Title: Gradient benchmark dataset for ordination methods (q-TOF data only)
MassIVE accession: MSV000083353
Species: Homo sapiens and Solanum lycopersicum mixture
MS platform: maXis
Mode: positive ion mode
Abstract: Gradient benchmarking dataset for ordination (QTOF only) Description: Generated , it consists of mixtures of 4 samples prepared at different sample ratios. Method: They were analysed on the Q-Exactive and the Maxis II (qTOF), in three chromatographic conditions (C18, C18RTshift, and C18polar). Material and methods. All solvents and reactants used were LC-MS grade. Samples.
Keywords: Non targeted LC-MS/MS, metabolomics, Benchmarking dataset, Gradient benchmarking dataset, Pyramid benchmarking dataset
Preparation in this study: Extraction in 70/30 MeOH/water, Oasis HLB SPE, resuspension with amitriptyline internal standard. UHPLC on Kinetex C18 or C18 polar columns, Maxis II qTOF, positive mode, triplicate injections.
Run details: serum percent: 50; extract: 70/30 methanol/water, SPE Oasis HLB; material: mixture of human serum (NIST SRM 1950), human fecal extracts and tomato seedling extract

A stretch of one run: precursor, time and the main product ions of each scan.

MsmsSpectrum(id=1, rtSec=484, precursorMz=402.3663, mz=[115.964, 116.965, 117.958, 118.967, 133.970, 137.963, 148.955, 149.985, 151.980, 168.001, 177.980, 203.111, 228.908, 245.938, 247.937, 254.931, 270.006, 271.933, 283.263, 284.266, 311.947, 331.951, 339.190, 339.217, 373.966, 375.964, 393.990, 402.366], abundance=[21, 11, 16, 8, 32, 7, 10, 6, 15, 8, 8, 6, 6, 8, 17, 7, 6, 9, 100, 27, 11, 9, 6, 6, 15, 8, 6, 7])

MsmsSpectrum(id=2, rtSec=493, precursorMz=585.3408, mz=[95.087, 109.101, 111.113, 123.115, 124.116, 151.145, 267.237, 267.268, 268.270, 285.291, 286.285, 341.306, 342.311, 455.984, 558.016], abundance=[7, 6, 16, 11, 5, 5, 7, 58, 10, 6, 6, 100, 24, 5, 24])

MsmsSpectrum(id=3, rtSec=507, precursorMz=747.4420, mz=[145.027, 203.056, 251.127, 335.267, 433.266, 469.207, 470.210, 475.213, 519.244, 519.298, 520.289, 521.298, 582.428, 706.000], abundance=[11, 15, 17, 18, 10, 69, 24, 11, 32, 100, 28, 14, 19, 11])

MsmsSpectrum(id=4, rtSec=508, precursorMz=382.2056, mz=[149.012, 150.958, 161.013, 189.005, 195.063, 199.006, 203.059, 231.048, 249.084, 257.105, 267.093, 285.102, 286.105, 287.109, 303.111, 317.178, 339.216, 340.221], abundance=[7, 7, 5, 5, 5, 4, 8, 5, 11, 4, 40, 100, 11, 4, 8, 8, 7, 8])

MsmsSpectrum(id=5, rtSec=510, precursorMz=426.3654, mz=[85.025, 93.072, 112.998, 137.039, 309.278, 313.271, 324.325, 325.338], abundance=[13, 5, 12, 5, 6, 6, 100, 15])

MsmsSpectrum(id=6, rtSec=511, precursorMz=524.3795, mz=[104.106, 124.999, 184.073, 185.077], abundance=[14, 5, 100, 5])

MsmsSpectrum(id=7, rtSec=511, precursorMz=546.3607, mz=[104.106, 146.982, 184.074, 341.304, 342.308, 487.280, 488.284, 506.360], abundance=[31, 20, 4, 22, 5, 100, 28, 5])

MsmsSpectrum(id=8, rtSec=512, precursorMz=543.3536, mz=[104.106, 146.981, 184.073, 341.305, 477.231, 487.279, 506.362], abundance=[52, 21, 6, 29, 5, 100, 11])

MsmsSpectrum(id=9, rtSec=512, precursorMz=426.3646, mz=[85.027, 95.084, 97.058, 109.101, 111.076, 121.100, 144.102, 145.099, 163.154, 169.030, 184.073, 265.255, 269.172, 297.204, 309.283, 311.221, 317.184, 324.324, 325.332, 335.190, 367.285], abundance=[100, 12, 5, 10, 8, 11, 38, 8, 6, 12, 11, 8, 9, 8, 7, 5, 19, 53, 10, 15, 14])

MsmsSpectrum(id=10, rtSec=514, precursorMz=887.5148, mz=[104.103, 168.048, 184.071, 296.030, 466.117, 487.291, 510.587, 524.368, 546.353, 603.098, 631.271, 632.267, 659.354, 719.480], abundance=[59, 40, 76, 46, 38, 47, 42, 75, 71, 40, 100, 59, 48, 38])

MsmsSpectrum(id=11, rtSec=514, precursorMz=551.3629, mz=[86.096, 104.102, 127.034, 136.933, 184.072, 247.912, 361.983, 489.284, 506.367, 511.142, 522.276, 548.040], abundance=[10, 9, 9, 9, 100, 8, 8, 10, 12, 9, 9, 10])

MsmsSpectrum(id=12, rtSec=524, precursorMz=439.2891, mz=[95.076, 98.982, 127.015, 155.009, 182.999, 183.041, 201.051, 257.246, 313.273, 314.277, 317.121, 317.179, 335.187, 336.192, 339.216, 437.196], abundance=[4, 48, 17, 87, 4, 59, 10, 7, 100, 28, 5, 28, 21, 8, 7, 5])

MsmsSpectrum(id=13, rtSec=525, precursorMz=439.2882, mz=[98.983, 103.077, 109.100, 127.016, 137.000, 155.010, 183.043, 184.046, 201.052, 239.242, 313.275, 314.278, 317.183, 318.180, 335.190, 336.190, 337.827, 437.198], abundance=[40, 7, 6, 31, 6, 100, 65, 6, 17, 8, 95, 20, 10, 4, 21, 5, 5, 6])

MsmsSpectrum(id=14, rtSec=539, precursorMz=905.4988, mz=[567.248, 622.054, 627.270, 681.341, 905.488], abundance=[4, 4, 6, 11, 100])

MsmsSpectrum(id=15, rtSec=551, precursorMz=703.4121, mz=[91.054, 110.099, 137.063, 184.063, 399.171, 491.258, 581.235, 622.000, 645.007, 703.404], abundance=[6, 5, 6, 7, 5, 33, 5, 6, 5, 100])

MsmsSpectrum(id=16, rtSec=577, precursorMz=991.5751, mz=[622.023, 681.336], abundance=[66, 100])

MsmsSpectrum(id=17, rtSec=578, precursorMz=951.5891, mz=[97.100, 119.083, 149.130, 159.119, 173.043, 173.130, 175.106, 183.120, 195.133, 213.165, 229.145, 261.222, 269.175, 275.197, 333.243, 335.256, 336.263, 337.263, 349.234, 413.224, 489.357, 529.385, 530.379, 569.421, 673.443, 713.458, 772.504, 948.545], abundance=[6, 6, 18, 6, 18, 5, 9, 8, 8, 6, 11, 16, 9, 13, 6, 100, 13, 7, 6, 16, 9, 43, 6, 18, 7, 6, 6, 6])

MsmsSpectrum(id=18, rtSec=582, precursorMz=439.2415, mz=[319.198, 320.193, 337.204, 338.209, 355.212, 437.206], abundance=[21, 7, 100, 20, 10, 5])

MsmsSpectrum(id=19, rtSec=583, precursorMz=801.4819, mz=[131.972, 147.074, 153.099, 182.946, 184.952, 243.080, 299.076, 313.102, 333.219, 334.166, 335.168, 336.160, 341.184, 364.089, 393.230, 409.198, 410.211, 411.203, 413.202, 491.261, 541.392, 622.024, 649.998, 801.473], abundance=[5, 6, 5, 6, 5, 8, 9, 7, 7, 5, 11, 6, 5, 7, 6, 6, 8, 28, 11, 22, 5, 6, 6, 100])

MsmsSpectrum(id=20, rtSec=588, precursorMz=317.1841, mz=[110.974, 128.985, 165.003, 179.013, 183.072, 189.048, 203.056, 219.865, 227.061, 245.107, 249.081, 279.131, 289.182, 295.118], abundance=[77, 51, 100, 52, 47, 59, 46, 47, 51, 63, 57, 67, 47, 54])

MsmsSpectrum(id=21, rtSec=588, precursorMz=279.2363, mz=[77.037, 79.051, 81.068, 91.052, 93.069, 95.085, 96.087, 105.072, 107.084, 109.069, 109.101, 110.101, 117.071, 119.085, 121.100, 123.116, 131.085, 135.116, 137.130, 145.102, 147.116, 159.120, 161.131, 165.126, 173.130, 175.146, 187.150, 217.194], abundance=[6, 10, 52, 22, 37, 92, 8, 14, 24, 7, 100, 7, 7, 15, 13, 25, 7, 18, 13, 14, 7, 10, 10, 6, 8, 6, 6, 8])

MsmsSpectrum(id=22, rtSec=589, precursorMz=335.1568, mz=[130.998, 140.985, 143.001, 153.994, 155.000, 157.015, 159.014, 167.001, 169.017, 171.002, 174.989, 176.986, 177.022, 181.018, 182.995, 183.031, 184.986, 185.010, 186.997, 189.005, 191.034, 193.033, 201.005, 203.020, 205.027, 209.005, 215.018, 333.149], abundance=[33, 60, 19, 19, 35, 29, 19, 36, 50, 17, 69, 38, 28, 17, 17, 18, 17, 34, 18, 100, 16, 16, 23, 29, 16, 16, 15, 15])

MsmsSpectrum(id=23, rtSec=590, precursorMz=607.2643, mz=[255.066, 256.070, 275.071, 281.087, 283.076, 303.104, 328.143, 330.134, 331.154, 332.148, 333.149, 445.212, 446.206, 447.223, 473.199, 474.207, 475.209, 476.227, 491.207, 506.222, 519.236, 520.244, 547.230, 548.236, 579.259, 580.267, 581.270, 590.260], abundance=[7, 8, 7, 9, 8, 11, 7, 18, 14, 19, 29, 9, 12, 8, 10, 15, 11, 7, 9, 7, 52, 15, 100, 22, 62, 39, 8, 7])

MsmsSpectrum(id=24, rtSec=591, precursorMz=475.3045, mz=[251.046, 252.053, 269.061, 307.109, 308.113, 317.177, 335.184, 363.172, 364.177], abundance=[100, 9, 4, 97, 19, 4, 6, 65, 9])

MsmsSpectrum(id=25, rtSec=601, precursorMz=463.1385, mz=[167.055, 207.033, 223.063, 224.068, 225.043, 226.043, 227.022, 227.043, 281.052, 283.029, 285.011, 299.062, 300.063, 301.060, 303.024, 355.072], abundance=[14, 7, 59, 6, 99, 24, 9, 11, 10, 11, 10, 100, 21, 12, 6, 6])

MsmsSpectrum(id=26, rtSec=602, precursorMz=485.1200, mz=[201.014, 223.065, 224.067, 225.057, 226.045, 227.042, 283.041, 285.034, 299.057, 300.058, 302.064, 335.195, 379.007], abundance=[40, 51, 64, 67, 46, 100, 60, 56, 47, 58, 40, 41, 40])

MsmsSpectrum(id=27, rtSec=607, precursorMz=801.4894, mz=[146.055, 184.065, 273.181, 291.183, 333.209, 469.269, 470.286, 491.261, 492.261, 493.264, 523.252, 551.227, 551.275], abundance=[13, 16, 13, 13, 28, 21, 16, 100, 17, 16, 22, 13, 67])

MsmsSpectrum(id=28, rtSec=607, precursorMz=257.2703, mz=[102.091, 115.962, 133.976, 158.159, 215.885, 225.883, 251.910], abundance=[100, 71, 55, 39, 52, 64, 47])

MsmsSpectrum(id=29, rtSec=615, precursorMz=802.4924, mz=[95.082, 184.076, 217.117, 275.201, 291.190, 313.272, 335.259, 519.285, 523.250, 524.251, 799.472], abundance=[30, 18, 19, 20, 23, 20, 37, 42, 100, 20, 21])

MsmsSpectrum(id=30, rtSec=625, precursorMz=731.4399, mz=[235.129, 236.135, 253.152, 335.262, 407.038, 453.197, 474.195, 519.299, 520.300, 731.430], abundance=[13, 6, 5, 6, 5, 6, 5, 18, 8, 100])

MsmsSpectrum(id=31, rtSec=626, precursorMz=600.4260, mz=[107.084, 121.100, 133.100, 143.084, 145.100, 147.081, 157.101, 159.117, 161.095, 163.111, 165.090, 167.106, 171.117, 173.132, 183.116, 185.132, 195.117, 197.131, 203.143, 207.136, 209.132, 221.153, 233.153, 237.149, 255.172, 286.192, 303.196, 352.240], abundance=[24, 24, 30, 23, 56, 23, 47, 34, 26, 22, 59, 22, 35, 23, 26, 42, 28, 35, 47, 25, 27, 100, 40, 34, 25, 22, 45, 66])

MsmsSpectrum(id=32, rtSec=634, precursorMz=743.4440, mz=[95.086, 97.027, 109.102, 119.086, 123.117, 127.039, 203.051, 243.085, 247.133, 248.131, 261.214, 282.187, 335.258, 336.260, 465.208, 466.214, 497.310, 519.294, 520.300, 521.294, 743.434], abundance=[1, 2, 1, 1, 1, 1, 1, 2, 2, 1, 3, 1, 3, 2, 16, 3, 1, 22, 5, 1, 100])

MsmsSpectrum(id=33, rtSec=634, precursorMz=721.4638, mz=[93.070, 95.084, 105.070, 119.083, 121.100, 145.101, 147.115, 159.116, 161.133, 163.147, 171.117, 175.145, 189.124, 207.138, 261.223, 281.175, 282.177, 335.259, 336.263, 541.387, 542.392, 543.392], abundance=[7, 4, 5, 11, 7, 6, 15, 5, 8, 4, 15, 4, 13, 27, 14, 67, 11, 100, 23, 71, 24, 6])

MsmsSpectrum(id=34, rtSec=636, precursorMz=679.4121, mz=[93.068, 147.116, 149.131, 159.117, 184.070, 193.121, 194.105, 211.136, 233.187, 242.252, 265.144, 266.281, 267.162, 284.290, 285.168, 299.108, 307.228, 308.229, 313.217, 429.216, 430.215, 508.512, 509.507, 510.505, 517.349, 518.339, 661.391, 677.487], abundance=[7, 13, 10, 7, 14, 54, 8, 56, 13, 7, 8, 9, 17, 14, 20, 8, 48, 23, 8, 7, 7, 100, 34, 9, 49, 7, 10, 14])

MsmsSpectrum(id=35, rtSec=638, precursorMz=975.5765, mz=[115.968, 132.865, 172.129, 185.135, 189.122, 353.262, 612.469, 647.877, 681.339, 682.338, 697.334], abundance=[55, 54, 60, 58, 60, 54, 67, 60, 100, 84, 59])

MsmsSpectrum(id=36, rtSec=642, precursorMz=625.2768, mz=[477.990, 540.007, 541.010, 622.029, 623.032], abundance=[6, 15, 4, 100, 33])

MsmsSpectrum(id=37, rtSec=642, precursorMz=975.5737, mz=[313.066, 353.266, 354.265, 365.980, 456.107, 644.001, 681.347, 682.351, 697.332, 975.565], abundance=[2, 4, 3, 2, 3, 6, 11, 10, 7, 100])

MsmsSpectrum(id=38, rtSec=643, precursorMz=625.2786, mz=[475.994, 477.989, 540.007, 541.009, 558.019, 622.029, 623.032], abundance=[4, 6, 14, 5, 5, 100, 31])

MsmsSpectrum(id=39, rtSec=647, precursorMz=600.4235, mz=[119.085, 121.099, 133.100, 145.100, 157.099, 159.117, 161.094, 165.091, 171.117, 173.131, 183.116, 185.133, 195.117, 197.131, 203.143, 207.117, 207.139, 209.132, 221.153, 233.151, 237.151, 286.193, 303.195, 319.196, 337.206, 338.207, 352.240, 365.247], abundance=[14, 11, 12, 20, 16, 12, 12, 26, 17, 13, 13, 16, 11, 15, 25, 12, 13, 16, 53, 17, 14, 14, 17, 21, 100, 13, 24, 15])

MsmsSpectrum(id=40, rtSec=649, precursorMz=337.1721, mz=[131.000, 140.983, 142.998, 149.013, 153.020, 153.992, 156.991, 157.016, 159.009, 161.007, 163.008, 164.997, 166.998, 169.016, 170.996, 174.989, 176.988, 179.034, 181.012, 183.030, 185.010, 187.000, 189.006, 191.003, 193.052, 199.028, 201.004, 203.019], abundance=[32, 44, 28, 24, 16, 26, 14, 13, 13, 13, 14, 24, 27, 33, 19, 84, 18, 20, 19, 23, 31, 26, 100, 43, 16, 22, 17, 43])

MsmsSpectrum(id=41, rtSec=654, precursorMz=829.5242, mz=[281.029, 334.210, 340.314, 519.298, 520.284, 551.276, 566.544, 567.559], abundance=[20, 17, 19, 100, 39, 91, 68, 67])

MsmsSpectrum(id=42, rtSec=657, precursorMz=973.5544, mz=[184.077, 295.098, 317.148, 336.259, 681.358, 682.365, 811.511, 969.551, 969.594, 970.581, 971.615, 973.547], abundance=[5, 4, 4, 4, 11, 4, 6, 8, 8, 17, 5, 100])

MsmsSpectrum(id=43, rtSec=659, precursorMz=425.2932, mz=[213.910, 247.090, 269.126, 331.147, 335.218, 349.166, 425.289], abundance=[6, 5, 5, 8, 5, 5, 100])

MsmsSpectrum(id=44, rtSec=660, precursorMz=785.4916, mz=[93.069, 97.029, 147.123, 149.097, 159.117, 171.114, 178.126, 184.075, 187.154, 275.202, 306.084, 335.255, 349.233, 378.913, 489.362, 491.262, 492.259, 502.273, 507.262, 535.301, 536.286, 609.443, 785.480], abundance=[3, 2, 2, 2, 3, 2, 2, 11, 2, 3, 2, 4, 3, 2, 3, 19, 4, 2, 3, 10, 3, 5, 100])

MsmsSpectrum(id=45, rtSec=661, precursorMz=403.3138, mz=[115.964, 116.973, 117.961, 119.087, 133.099, 133.973, 135.967, 137.959, 145.101, 148.963, 167.018, 171.138, 172.142, 189.951, 204.980, 246.931, 247.935, 248.929, 254.931, 259.210, 270.939, 287.947, 307.157, 351.961, 373.966, 375.967, 397.973, 403.319], abundance=[17, 7, 14, 6, 9, 11, 14, 5, 6, 9, 5, 100, 6, 6, 6, 7, 7, 6, 6, 6, 5, 6, 9, 5, 7, 7, 7, 6])

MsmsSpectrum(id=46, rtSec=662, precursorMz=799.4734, mz=[115.056, 141.015, 178.095, 303.068, 335.252, 412.140, 519.299, 520.303, 521.237, 717.911], abundance=[18, 19, 19, 21, 27, 19, 100, 40, 56, 18])

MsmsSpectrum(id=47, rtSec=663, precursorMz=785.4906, mz=[121.095, 161.104, 184.073, 187.157, 233.188, 259.205, 275.203, 307.230, 308.226, 317.209, 335.259, 337.136, 349.236, 469.295, 491.262, 492.265, 493.273, 502.258, 507.255, 519.294, 535.288, 536.302, 623.422, 785.480], abundance=[1, 1, 6, 1, 1, 2, 4, 3, 1, 2, 2, 2, 3, 1, 28, 6, 2, 1, 2, 2, 10, 2, 2, 100])

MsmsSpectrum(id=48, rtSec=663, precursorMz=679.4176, mz=[109.101, 165.093, 184.073, 185.077, 239.127, 335.260, 508.511, 509.509, 517.355], abundance=[6, 7, 100, 9, 5, 4, 58, 14, 4])

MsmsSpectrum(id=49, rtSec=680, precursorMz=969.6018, mz=[109.102, 713.338, 829.530], abundance=[67, 98, 100])

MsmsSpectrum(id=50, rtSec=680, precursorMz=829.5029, mz=[109.097, 145.051, 179.107, 185.039, 235.147, 313.271, 317.083, 333.211, 340.309, 413.221, 497.303, 507.403, 519.247, 519.302, 520.293, 521.302, 548.250, 551.168, 551.278, 552.284, 566.557, 567.560, 585.186, 731.426, 732.424, 826.470, 827.481, 829.506], abundance=[2, 2, 2, 2, 2, 6, 2, 2, 2, 2, 2, 7, 2, 8, 2, 2, 2, 2, 13, 4, 6, 4, 2, 2, 2, 5, 3, 100])

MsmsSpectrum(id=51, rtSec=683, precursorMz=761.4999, mz=[107.086, 109.064, 119.081, 131.081, 147.112, 163.105, 184.072, 193.123, 201.161, 217.141, 219.175, 220.180, 229.161, 247.169, 257.202, 275.197, 293.205, 307.226, 308.231, 309.258, 349.238, 354.256, 581.415, 582.424, 583.438], abundance=[4, 5, 11, 6, 7, 5, 12, 4, 5, 4, 62, 12, 7, 5, 4, 26, 4, 100, 17, 7, 8, 4, 23, 12, 5])
